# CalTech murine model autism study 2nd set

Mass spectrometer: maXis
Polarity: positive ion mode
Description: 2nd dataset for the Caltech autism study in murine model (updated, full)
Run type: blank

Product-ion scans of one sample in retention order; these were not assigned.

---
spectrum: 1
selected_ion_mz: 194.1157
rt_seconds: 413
mass_to_charge: [89.0586, 97.1012, 107.0524, 111.1146, 120.0524, 131.0316, 135.0487, 137.1318, 149.0937, 149.1309, 160.0917, 165.8678, 167.0588, 170.9584, 173.0987, 175.0334, 175.0891, 189.0933, 191.1019, 192.1084, 194.1163]
h: [119, 97, 102, 127, 114, 135, 85, 135, 80, 110, 106, 131, 85, 47, 127, 161, 102, 131, 127, 127, 999]

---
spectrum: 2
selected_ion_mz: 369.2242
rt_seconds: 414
mass_to_charge: [78.9984, 109.1069, 125.0221, 140.0426, 140.9376, 147.0651, 153.0506, 165.0522, 173.0320, 182.0945, 183.0555, 197.0788, 213.0724, 235.1767, 237.1453, 239.0673, 240.1312, 255.1227, 263.1664, 267.1199, 281.1799, 295.2155, 315.1852, 325.0320, 353.2141, 367.2080, 367.2695, 369.2235]
h: [76, 63, 171, 112, 78, 74, 85, 141, 63, 76, 70, 120, 95, 101, 135, 108, 68, 91, 120, 72, 120, 78, 68, 89, 74, 374, 125, 999]

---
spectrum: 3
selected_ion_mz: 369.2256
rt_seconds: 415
mass_to_charge: [83.0087, 125.0029, 125.0217, 150.0624, 151.0678, 153.0510, 168.9846, 179.0998, 184.0769, 193.1209, 195.0604, 206.1720, 207.0922, 209.1115, 218.1307, 221.1521, 235.1358, 237.1452, 255.1166, 265.1751, 267.1646, 279.2198, 309.1764, 346.1459, 367.1496, 367.2087, 367.2596, 369.2231]
h: [47, 65, 88, 59, 75, 106, 50, 94, 50, 79, 74, 56, 66, 54, 49, 68, 49, 59, 78, 57, 71, 57, 79, 50, 78, 324, 153, 999]

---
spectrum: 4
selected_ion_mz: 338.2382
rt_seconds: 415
mass_to_charge: [125.0242, 136.0851, 137.0584, 138.0629, 139.0338, 151.0717, 153.0527, 167.0328, 167.0621, 173.0692, 177.1021, 178.1317, 195.0632, 207.1058, 235.1664, 237.1357, 245.1478, 249.1836, 263.0542, 265.2176, 276.1327, 293.1589, 303.1904, 313.1832, 319.2230, 336.1799, 336.2219, 338.2381]
h: [541, 223, 424, 201, 391, 379, 229, 162, 162, 357, 184, 184, 296, 167, 207, 201, 207, 179, 201, 218, 184, 329, 167, 173, 262, 201, 999, 625]

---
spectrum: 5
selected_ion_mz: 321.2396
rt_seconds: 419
mass_to_charge: [81.0615, 127.0758, 136.0424, 143.0005, 144.9937, 167.0361, 177.0495, 179.1022, 186.9940, 193.0396, 195.0977, 206.0466, 209.1115, 218.1290, 243.0800, 259.0882, 265.1400, 279.1085, 282.1662, 293.7978, 299.1649, 301.0711, 303.3039, 310.2185, 319.1844, 319.2243, 319.6987, 321.2411]
h: [40, 23, 25, 22, 22, 48, 23, 35, 30, 25, 27, 25, 23, 28, 23, 26, 43, 34, 28, 25, 24, 24, 25, 35, 27, 379, 26, 999]

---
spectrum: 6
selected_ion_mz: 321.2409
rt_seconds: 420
mass_to_charge: [101.0254, 135.0856, 139.0771, 143.0291, 169.0370, 181.0268, 186.1046, 187.0254, 190.9502, 203.1193, 221.1130, 239.0902, 245.1105, 248.1304, 255.7627, 265.2099, 295.1026, 298.8899, 299.1633, 299.1972, 303.1682, 303.2948, 313.1975, 319.1865, 319.2249, 319.6639, 319.6965, 321.2384]
h: [29, 33, 22, 29, 24, 25, 24, 24, 24, 24, 22, 24, 27, 28, 28, 25, 27, 28, 27, 23, 40, 38, 24, 80, 502, 31, 31, 999]

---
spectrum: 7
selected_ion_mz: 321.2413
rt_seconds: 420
mass_to_charge: [81.0707, 82.0821, 85.0304, 109.1051, 113.0575, 134.1077, 149.0953, 150.9735, 167.0361, 179.1051, 185.2141, 197.0164, 208.1789, 215.0379, 221.1572, 223.0898, 231.0948, 232.0818, 251.0417, 277.1779, 279.1174, 285.2011, 286.1945, 295.8380, 299.2103, 319.0709, 319.2238, 321.2397]
h: [31, 29, 32, 31, 27, 29, 32, 36, 34, 31, 28, 32, 34, 33, 39, 42, 42, 37, 28, 37, 29, 27, 33, 27, 40, 70, 476, 999]

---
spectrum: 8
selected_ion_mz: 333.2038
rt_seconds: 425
mass_to_charge: [81.0344, 95.0852, 97.0621, 101.0487, 126.1364, 136.1154, 137.1304, 141.1253, 149.0587, 149.0948, 149.1351, 153.0913, 155.1393, 169.1100, 192.1015, 199.0338, 217.0548, 223.1322, 232.1172, 237.1871, 249.1375, 273.1449, 279.2383, 290.2041, 290.6822, 301.6755, 317.2968, 333.2044]
h: [29, 80, 38, 31, 34, 30, 39, 38, 55, 37, 79, 59, 43, 37, 32, 31, 31, 31, 31, 35, 35, 41, 53, 35, 41, 32, 32, 999]

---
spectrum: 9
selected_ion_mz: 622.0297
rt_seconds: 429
mass_to_charge: [139.0419, 147.0556, 168.0580, 179.0689, 290.9235, 307.2282, 309.2056, 309.2487, 309.9496, 319.2192, 321.2413, 322.2461, 325.2664, 333.2048, 336.2202, 337.2359, 338.2385, 351.2135, 352.2208, 353.2345, 355.2351, 369.2298, 393.9720, 499.5659, 540.0088, 558.0216, 619.4068, 622.0303]
h: [56, 37, 39, 42, 51, 36, 122, 35, 34, 45, 89, 52, 33, 55, 38, 131, 84, 90, 48, 33, 35, 41, 47, 37, 80, 72, 92, 999]

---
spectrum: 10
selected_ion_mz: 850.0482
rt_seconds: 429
mass_to_charge: [138.9768, 146.0295, 147.1114, 185.0521, 287.0626, 300.1654, 337.2188, 359.2216, 399.0739, 471.9441, 543.9587, 563.9491, 655.9893, 675.9775, 691.4435, 693.9894, 760.1434, 764.1820, 807.8757, 807.9191, 808.0024, 809.0073, 809.5389, 850.0445]
h: [33, 31, 41, 33, 36, 30, 30, 39, 31, 30, 60, 40, 41, 63, 44, 67, 31, 35, 48, 47, 999, 197, 37, 255]

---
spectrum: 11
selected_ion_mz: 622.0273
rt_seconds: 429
mass_to_charge: [204.0489, 251.1517, 272.9338, 277.1721, 291.1892, 293.2049, 300.6700, 307.2278, 309.1992, 319.2248, 321.2419, 322.2520, 323.2590, 333.2050, 335.2215, 336.2253, 337.2314, 351.2186, 352.2191, 353.1809, 353.2320, 393.9756, 413.9719, 497.8188, 539.9966, 619.4033, 620.4137, 622.0296]
h: [24, 25, 27, 26, 41, 26, 35, 24, 41, 57, 123, 28, 28, 34, 84, 26, 103, 26, 88, 31, 41, 25, 43, 28, 38, 105, 69, 999]

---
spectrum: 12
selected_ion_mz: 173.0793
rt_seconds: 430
mass_to_charge: [103.0810, 128.1042, 129.0782, 132.0053, 146.1176, 149.9422, 150.0140, 151.0091, 154.0851, 162.0080, 167.9507, 168.0235, 168.1046, 169.0764, 173.0775]
h: [53, 47, 58, 39, 44, 39, 131, 34, 36, 39, 52, 26, 53, 74, 999]
